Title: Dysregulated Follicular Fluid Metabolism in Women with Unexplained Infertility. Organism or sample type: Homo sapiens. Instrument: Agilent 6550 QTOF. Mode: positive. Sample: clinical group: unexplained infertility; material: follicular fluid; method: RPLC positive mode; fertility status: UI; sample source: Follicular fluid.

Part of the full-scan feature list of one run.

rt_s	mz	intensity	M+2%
421	131.0845	1.2e4	-
421	215.1779	1.1e4	-
421	457.2234	1.1e4	-
421	395.2528	1.0e4	-
421	543.3333	8.4e3	-
421	213.1624	7.1e3	-
421	187.1467	6.8e3	-
421	161.1312	6.8e3	-
421	227.1779	5.9e3	-
421	163.1113	5.7e3	-
421	241.1572	5.7e3	-
421	209.1292	5.3e3	-
421	223.1449	5.0e3	-
421	215.1414	4.8e3	-
421	401.1657	3.6e3	-
421	425.2653	3.1e3	-
421	496.3952	2.7e3	-
421	453.1844	2.4e3	-
421	144.0922	2.0e3	-
424	414.2374	1.2e4	-
424	173.1313	1.1e4	-
424	201.1626	1.0e4	-
424	186.2204	2.9e3	-
424	313.1187	1.9e3	-
427	473.3198	1.3e4	-
427	736.4275	8.2e3	-
427	440.2744	7.7e3	-
427	402.2255	4.8e3	-
427	360.2071	4.6e3	-
427	392.2757	4.5e3	-
427	189.1259	4.3e3	-
427	267.1719	4.2e3	-
427	558.2874	3.5e3	-
427	368.7169	3.4e3	-
427	388.1821	3.4e3	-
427	297.1315	3.0e3	-
427	410.2852	3.0e3	-
427	363.1095	2.5e3	-
427	359.2565	2.1e3	-
430	652.4076	1.5e4	-
430	604.3862	9.4e3	-
430	317.1133	6.7e3	-
430	369.1798	6.3e3	-
430	228.2673	4.2e3	-
430	188.1444	3.1e3	-
430	285.1642	2.4e3	-
430	513.2316	2.2e3	-
433	139.0386	1.0e4	-
433	310.2009	1.0e4	-
433	189.1624	5.7e3	-
433	428.3109	4.2e3	-
433	667.2357	2.4e3	-
433	467.2741	1.5e3	-
437	343.1463	1.4e4	-
437	269.2076	5.4e3	-
437	207.0631	3.3e3	-
437	226.2151	3.0e3	-
437	388.2476	2.5e3	-
437	181.0493	2.0e3	-
440	156.1375	1.3e4	-
440	382.2182	5.0e3	-
440	431.2756	4.3e3	-
440	453.3369	1.6e3	-
443	355.2600	7.0e3	-
443	462.2992	6.7e3	-
443	733.4610	5.8e3	-
443	262.1790	2.4e3	-
443	485.2524	1.9e3	-
447	388.3026	1.1e4	-
447	373.2708	5.3e3	-
447	327.0765	4.7e3	-
447	607.2616	4.4e3	-
447	336.3076	4.2e3	-
447	291.2493	4.1e3	-
447	463.2673	2.7e3	-
447	389.2645	2.4e3	-
447	254.2460	2.4e3	-
447	480.2935	2.2e3	-
450	464.3699	8.6e3	-
450	280.2616	8.4e3	-
450	443.2116	4.4e3	-
450	371.2367	3.6e3	-
450	388.2071	3.5e3	-
450	466.3497	3.4e3	-
450	365.1346	3.4e3	-
450	232.2051	2.3e3	-
450	601.2625	2.1e3	-
454	283.2398	9.2e3	25
454	494.3806	8.2e3	-
454	327.2295	7.4e3	-
454	273.1831	7.4e3	-
454	444.2497	5.6e3	-
454	148.1124	4.5e3	-
454	560.3590	4.3e3	-
454	313.1615	4.0e3	-
454	399.1911	3.7e3	-
454	353.2053	3.1e3	-
454	501.3039	2.8e3	-
454	353.2277	2.6e3	-
454	416.2518	2.5e3	-
